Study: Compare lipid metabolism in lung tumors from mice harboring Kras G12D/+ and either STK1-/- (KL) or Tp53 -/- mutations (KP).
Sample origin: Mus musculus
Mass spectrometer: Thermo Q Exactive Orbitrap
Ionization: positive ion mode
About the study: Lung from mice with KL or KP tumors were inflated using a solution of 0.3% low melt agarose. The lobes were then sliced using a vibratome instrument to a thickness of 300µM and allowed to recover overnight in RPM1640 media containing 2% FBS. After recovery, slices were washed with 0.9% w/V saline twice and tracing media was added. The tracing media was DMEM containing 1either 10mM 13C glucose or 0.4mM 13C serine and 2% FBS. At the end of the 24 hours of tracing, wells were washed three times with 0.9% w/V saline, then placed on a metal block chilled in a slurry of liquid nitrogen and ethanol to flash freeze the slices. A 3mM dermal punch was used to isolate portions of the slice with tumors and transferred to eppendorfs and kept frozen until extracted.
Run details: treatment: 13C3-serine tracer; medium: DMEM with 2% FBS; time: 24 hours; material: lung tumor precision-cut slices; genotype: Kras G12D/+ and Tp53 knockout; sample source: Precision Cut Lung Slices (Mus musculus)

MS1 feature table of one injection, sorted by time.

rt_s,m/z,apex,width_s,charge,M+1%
653,533.355,6.9e5,5,-,-
653,921.773,2.7e6,27,1,39
653,712.644,2.6e6,24,-,-
653,910.579,1.9e6,5,1,49
653,772.548,9.1e5,12,-,-
653,806.533,9.0e5,5,-,-
653,744.517,8.2e5,6,-,-
653,510.488,7.7e5,7,1,45
653,811.595,7.6e5,6,-,-
653,872.760,7.0e5,26,-,-
654,1244.784,2.1e6,6,1,88
654,862.624,1.8e6,6,1,52
654,907.530,1.4e6,8,1,51
654,812.526,1.4e6,5,-,-
654,1209.746,1.2e6,6,-,-
654,761.542,1.2e6,5,1,38
654,844.614,9.8e5,6,1,40
654,614.381,7.6e5,6,-,-
655,760.511,4.7e6,14,1,69
655,785.515,4.4e6,12,1,44
655,763.522,4.2e6,13,-,-
655,566.418,4.1e6,5,1,35
655,1249.738,1.8e6,5,1,60
655,520.508,7.4e5,6,-,-
655,838.558,7.5e6,5,1,52
655,886.579,4.9e6,10,1,61
655,920.769,4.6e6,27,-,-
655,690.506,4.2e6,11,1,43
655,870.754,3.5e6,51,1,69
655,930.847,3.2e6,61,-,-
655,884.806,2.9e6,54,-,-
655,821.532,2.9e6,5,1,45
655,613.595,1.4e6,16,-,-
655,713.647,1.4e6,24,-,-
655,1024.677,1.3e6,5,1,60
655,758.532,1.2e6,4,1,35
655,737.639,1.1e6,6,1,50
655,782.531,1.1e6,3,1,55
655,881.584,1.1e6,10,-,-
655,899.709,1.0e6,8,-,-
655,796.547,8.3e5,7,-,-
656,563.503,5.5e6,6,1,38
656,1210.749,1.2e6,6,-,-
656,908.805,1.0e6,27,-,-
656,752.542,1.7e6,5,-,-
656,714.505,1.6e6,5,1,45
657,757.574,3.8e6,5,1,34
657,735.516,1.1e6,5,1,45
657,825.693,1.0e6,6,1,82
657,849.693,7.2e5,7,1,56
657,749.532,1.9e6,4,1,46
657,776.522,1.8e6,7,1,51
657,636.486,1.7e6,6,1,17
657,731.521,1.5e6,4,1,47
657,819.514,1.1e6,5,1,54
657,990.956,8.8e5,4,1,81
657,638.475,8.7e5,14,1,43
657,1635.075,7.5e5,4,-,-
657,900.713,7.3e5,6,-,-
657,1144.064,7.0e5,4,-,-
658,753.543,3.0e6,10,-,-
658,677.692,2.4e6,4,1,55
658,676.528,1.1e6,3,-,-
658,888.590,8.7e5,8,1,58
658,1546.057,6.5e5,3,-,-
658,828.558,2.7e6,6,1,53
658,713.510,2.1e6,6,-,-
658,705.553,1.3e6,5,1,44
658,930.597,6.9e5,7,-,-
659,811.531,4.9e6,6,-,-
659,914.574,2.5e6,6,1,59
659,838.541,6.6e5,3,-,-
659,637.518,3.0e6,5,1,41
659,1451.031,2.9e6,5,1,91
659,1475.031,1.5e6,5,1,90
659,897.548,1.4e6,5,1,55
659,912.567,1.4e6,6,1,28
659,1040.671,6.3e5,5,-,-
659,1539.046,6.2e5,3,1,104
660,929.593,1.9e6,8,-,-
660,891.535,9.5e5,5,-,-
660,1458.037,8.3e5,5,1,86
660,1547.056,6.2e5,7,1,108
660,890.574,6.7e6,4,1,51
660,810.527,3.4e6,15,-,-
660,849.547,2.1e6,5,1,59
660,834.527,1.4e6,13,-,-
660,716.462,8.8e5,4,-,-
660,1406.022,7.8e5,4,1,79
661,873.548,5.1e6,4,1,46
661,866.574,2.7e6,5,1,43
661,730.527,2.4e6,11,-,-
661,1453.039,1.4e6,5,1,46
661,1425.016,1.3e6,6,1,89
661,867.535,1.0e6,4,-,-
661,589.518,5.8e6,10,1,50
661,821.553,2.9e6,6,1,43
661,561.523,2.6e6,4,1,37
661,837.641,1.6e6,5,1,40
661,1523.053,6.2e5,3,-,-
662,705.722,2.2e6,5,1,50
662,862.579,1.8e6,5,1,43
662,1496.041,8.3e5,6,1,75
662,854.646,8.3e5,3,-,-
662,1083.704,8.0e5,6,-,-
662,1592.063,6.7e5,4,1,66
662,1081.698,3.3e6,6,-,-
662,696.474,2.0e6,5,1,43
663,613.271,1.7e6,5,1,27
663,1568.063,1.1e6,4,1,82
663,949.700,8.0e5,4,1,66
663,1584.054,7.8e5,7,1,60
664,745.498,4.8e6,5,1,38
664,731.738,2.9e6,4,1,58
664,1463.054,1.3e6,3,1,98
664,1577.084,9.1e5,4,1,126
664,1468.009,8.5e5,3,1,86
664,826.557,7.9e5,3,-,-
664,848.563,7.7e5,6,-,-
664,703.706,7.6e5,5,-,-
664,710.474,7.3e5,5,-,-
664,1611.075,6.5e5,7,1,57
664,748.547,6.4e6,10,1,39
664,612.592,3.1e6,21,-,-
664,1065.704,2.7e6,5,1,53
664,717.525,2.6e6,11,1,33
664,1082.702,1.8e6,5,-,-
664,636.459,1.5e6,4,1,37
664,948.330,1.4e6,8,1,50
664,664.491,8.9e5,13,1,67
664,738.563,8.1e5,4,-,-
664,662.511,7.5e5,5,-,-
664,776.551,6.3e5,8,-,-
665,1560.058,4.7e6,4,1,79
665,840.574,2.5e6,7,1,63
665,649.401,1.8e6,5,1,36
665,947.524,1.5e6,3,2,57
665,823.547,2.2e6,6,1,42
665,1674.089,1.0e6,4,1,120
665,733.557,8.0e5,9,-,-
665,518.493,6.9e5,9,-,-
665,972.734,6.7e5,8,1,71
666,657.234,4.0e6,7,1,32
666,805.537,3.2e6,5,-,-
666,802.538,2.2e6,7,1,54
666,960.532,1.7e6,6,2,94
666,772.548,1.5e6,9,1,74
666,639.534,9.5e5,6,-,-
666,736.547,7.6e5,7,-,-
666,985.898,7.0e5,10,-,-
666,778.558,2.2e6,4,1,37
666,786.528,2.1e6,13,-,-
666,709.608,2.0e6,5,-,-
666,802.559,1.3e6,5,1,42
666,1424.068,1.3e6,4,1,74
666,790.538,1.1e6,7,1,56
666,1610.072,9.9e5,10,-,-
666,1263.829,9.6e5,5,1,78
666,793.548,9.3e5,5,-,-
666,736.512,8.4e5,8,-,-
666,794.553,7.7e5,10,-,-
666,916.590,7.7e5,6,1,54
666,736.584,6.7e5,6,1,74
666,832.559,6.4e5,3,-,-
667,1033.734,5.8e6,5,1,57
667,732.553,2.0e6,11,-,-
667,723.539,1.8e6,4,1,36
667,739.526,1.7e6,8,-,-
667,769.548,1.7e6,4,1,60
667,757.536,1.4e6,8,-,-
667,761.532,1.1e6,6,-,-
667,750.563,8.5e5,5,1,42
667,512.276,6.4e5,4,-,-
667,611.539,6.5e6,5,1,47
667,799.548,1.7e6,5,1,39
667,888.595,1.1e6,5,1,47
667,737.514,7.9e5,7,-,-
667,1032.727,6.9e5,5,-,-
667,822.527,6.7e5,9,-,-
668,1024.677,5.4e6,5,1,60
668,1229.772,2.9e6,6,1,67
668,1472.041,2.4e6,5,1,103
668,798.527,1.5e6,7,1,47
668,886.820,1.1e6,14,-,-
668,814.541,7.8e5,9,-,-
668,1603.099,7.5e5,3,1,99
668,1620.094,6.5e5,4,-,-
668,1427.032,2.8e6,6,1,101
668,1450.084,2.0e6,4,1,64
668,1006.666,7.1e5,5,-,-
669,1586.072,2.5e6,4,1,106
669,659.511,1.2e6,5,-,-
669,771.513,5.7e6,5,1,49
669,679.448,4.3e6,5,1,45
669,1515.085,3.3e6,3,1,80
669,660.495,1.3e6,7,1,49
669,1520.039,1.0e6,4,1,86
669,731.520,1.0e6,4,-,-
669,583.508,8.2e5,6,-,-
669,544.303,7.0e5,5,-,-
670,726.504,3.7e6,6,1,43
670,1382.021,6.5e5,6,1,88
670,708.552,5.4e6,5,1,39
670,1612.089,2.1e6,5,1,91
670,897.621,1.6e6,4,1,73
670,1511.054,1.4e6,3,1,73
670,1678.118,1.0e6,3,-,-
670,713.509,7.5e5,5,-,-
670,784.584,7.1e5,7,-,-
670,1629.115,6.8e5,4,1,135
671,1660.088,3.3e6,3,1,95
671,721.585,3.2e6,5,1,58
671,615.534,1.4e6,6,1,48
671,698.556,1.1e6,7,1,55
671,1677.113,6.2e5,4,-,-
671,765.537,6.4e6,12,-,-
671,1408.037,4.3e6,5,1,84
671,677.558,3.8e6,6,1,58
671,933.545,1.6e6,4,-,-
671,984.895,8.8e5,21,-,-
672,1636.089,4.2e6,5,1,111
672,1653.111,1.3e6,7,1,91
672,714.505,1.2e6,9,-,-
672,1616.084,6.6e5,7,-,-
672,622.480,1.3e6,5,1,44
672,937.840,9.4e5,16,-,-
672,587.539,9.1e5,5,-,-
672,809.562,8.5e5,10,-,-
672,738.506,7.8e5,8,-,-
672,1478.051,7.0e5,7,-,-
672,746.532,6.8e5,5,-,-
672,763.559,6.6e5,4,-,-
672,913.840,6.3e5,16,-,-
673,978.848,1.3e6,17,-,-
673,760.547,9.5e5,5,-,-
673,788.675,7.2e5,8,-,-
673,1567.079,6.5e5,3,1,107
673,906.791,6.3e5,9,-,-
673,583.323,2.1e6,6,1,42
673,1591.079,1.5e6,6,1,107
673,827.730,1.3e6,23,-,-
673,855.557,9.4e5,18,-,-
674,902.807,7.4e6,27,-,-
674,1750.121,5.8e6,5,1,102
674,926.807,5.2e6,28,1,23
674,808.560,3.9e6,12,-,-
674,1791.147,2.6e6,6,1,90
674,951.819,2.2e6,42,-,-
674,1767.147,1.9e6,4,1,74
674,645.545,1.2e6,6,-,-
674,863.788,9.8e5,15,-,-
674,737.494,8.8e5,3,-,-
674,870.790,7.8e5,5,-,-
674,760.585,6.9e5,15,-,-
674,796.548,6.7e5,13,-,-
674,604.295,6.6e5,3,-,-
674,662.475,2.5e6,8,1,46
674,1650.087,1.3e6,10,-,-
674,1477.046,8.3e5,10,-,-
674,856.774,7.8e5,6,-,-
674,979.851,7.2e5,12,-,-
674,987.905,6.6e5,18,-,-
675,909.545,5.2e6,8,1,56
675,1479.061,1.4e6,9,1,108
675,848.770,9.7e5,3,-,-
676,620.566,6.5e6,6,1,44
676,809.605,3.6e6,6,1,49
676,852.553,3.4e6,5,1,70
676,826.727,2.2e6,22,-,-
676,903.811,1.5e6,28,-,-
676,603.293,1.4e6,7,-,-
676,692.592,1.1e6,3,-,-
676,882.571,8.1e5,4,-,-
676,822.563,7.1e5,6,-,-
676,675.589,5.3e6,5,1,41
676,897.773,4.2e6,26,-,-
676,883.600,1.8e6,5,-,-
676,718.582,9.8e5,3,-,-
676,513.537,8.5e5,4,-,-
676,686.511,8.0e5,7,-,-
677,734.569,3.7e6,7,-,-
677,565.518,2.0e6,7,1,40
677,832.570,1.8e6,14,1,81
677,934.822,9.5e5,10,1,66
677,537.312,8.1e5,6,-,-
677,1527.065,6.7e5,6,-,-
677,1002.847,6.6e5,7,-,-
677,985.898,6.3e5,7,-,-
677,828.553,6.3e6,5,1,54
677,766.539,3.8e6,10,1,38
677,950.816,3.3e6,20,-,-
677,1675.099,2.3e6,7,-,-
677,805.574,2.2e6,8,-,-
677,512.197,2.1e6,12,1,28
677,649.400,1.5e6,5,1,59
677,1663.106,1.1e6,13,-,-
677,858.754,1.0e6,17,-,-
677,856.568,8.3e5,8,-,-
677,531.462,8.1e5,23,-,-
677,737.532,6.3e5,5,-,-
678,1723.100,2.1e6,6,1,127
678,727.575,1.6e6,5,-,-
678,1652.096,1.1e6,8,-,-
678,686.476,1.0e6,6,-,-
678,858.524,7.0e5,10,-,-
678,825.554,6.8e5,5,-,-
678,811.612,6.6e5,4,-,-
678,1699.100,3.0e6,6,1,104
678,856.595,1.6e6,7,-,-
678,1649.083,1.5e6,9,-,-
678,898.777,1.4e6,11,-,-
678,887.005,1.4e6,5,1,68
678,798.564,1.3e6,4,1,48
678,1703.116,1.1e6,7,-,-
678,1261.814,7.5e5,15,1,109
678,538.519,6.7e5,9,-,-
678,954.839,6.6e5,6,-,-
679,1676.103,2.4e6,5,1,60
679,1773.003,7.5e5,4,1,129
679,823.547,4.2e6,5,1,46
679,743.541,1.5e6,18,-,-
679,1651.091,1.5e6,13,-,-
679,1458.052,1.4e6,5,1,79
679,844.615,1.1e6,5,-,-
679,1553.080,9.8e5,6,-,-
679,1648.079,9.3e5,5,-,-
679,1664.111,8.8e5,10,-,-
679,736.527,8.4e5,5,-,-
679,1628.093,8.4e5,11,-,-
679,760.201,7.4e5,3,-,-
679,1626.946,7.3e5,5,1,101
679,1577.076,6.9e5,7,-,-
679,520.508,6.4e5,6,-,-
680,817.559,3.0e6,10,-,-
680,1026.693,1.4e6,7,-,-
680,813.976,1.3e6,5,1,51
680,637.498,1.2e6,5,-,-
680,1618.098,1.1e6,7,-,-
680,1600.078,9.7e5,7,1,145
680,1504.066,8.5e5,10,-,-
680,1564.086,8.1e5,6,1,69
680,1424.060,6.3e5,3,-,-
680,734.549,2.8e6,7,-,-
680,1434.052,2.4e6,7,1,101
680,1530.082,2.0e6,5,1,53
680,1422.053,1.9e6,5,-,-
680,1587.083,1.8e6,5,1,84
680,873.621,1.7e6,6,1,46
680,835.530,1.3e6,12,-,-
680,857.599,1.0e6,5,-,-
680,1446.052,7.5e5,4,1,97
680,800.580,6.6e5,8,-,-
681,736.490,4.2e6,6,1,46
681,1508.068,1.4e6,5,1,112
681,796.548,1.3e6,7,-,-
681,1624.079,1.2e6,7,1,120
681,776.519,1.0e6,6,-,-
681,1611.084,9.5e5,8,-,-
681,1554.081,9.2e5,7,1,56
681,970.718,8.3e5,8,1,62
681,851.563,7.9e5,12,-,-
681,1629.096,7.4e5,10,-,-
681,1484.068,6.0e6,4,1,94
681,1505.078,3.3e6,5,1,95
681,797.530,1.7e6,6,-,-
681,1603.087,1.2e6,8,1,71
681,814.478,9.8e5,8,-,-
681,1027.696,9.6e5,6,1,50
681,1563.083,7.5e5,7,-,-
682,1529.079,2.0e6,5,-,-
682,1617.094,1.6e6,4,-,-
682,1423.057,1.3e6,5,-,-
682,563.539,1.1e6,17,1,57
682,694.480,1.1e6,6,1,37
682,658.238,9.5e5,6,-,-
682,838.595,9.2e5,7,-,-
682,1566.077,8.4e5,4,-,-
682,823.568,7.5e5,7,1,80
682,786.507,6.7e5,5,-,-
682,758.568,6.7e5,25,-,-
683,834.525,1.7e6,10,-,-
683,1542.073,1.1e6,5,1,116
683,1394.057,7.2e5,5,1,75
683,752.519,6.4e6,8,1,43
683,914.817,1.2e6,20,1,75
683,824.579,8.9e5,5,-,-
683,902.577,7.7e5,7,-,-
683,811.566,6.4e5,4,-,-
684,780.574,2.0e6,3,-,-
684,736.585,1.5e6,6,-,-
684,891.820,1.1e6,25,-,-
684,1282.845,8.2e5,4,-,-
684,785.515,6.8e5,6,-,-
684,862.761,6.7e5,10,-,-
684,591.534,5.9e6,6,1,40
684,715.575,3.1e6,6,1,40
684,768.579,2.6e6,5,1,52
684,886.822,1.9e6,18,-,-
684,721.645,1.4e6,11,-,-
684,862.821,1.3e6,7,-,-
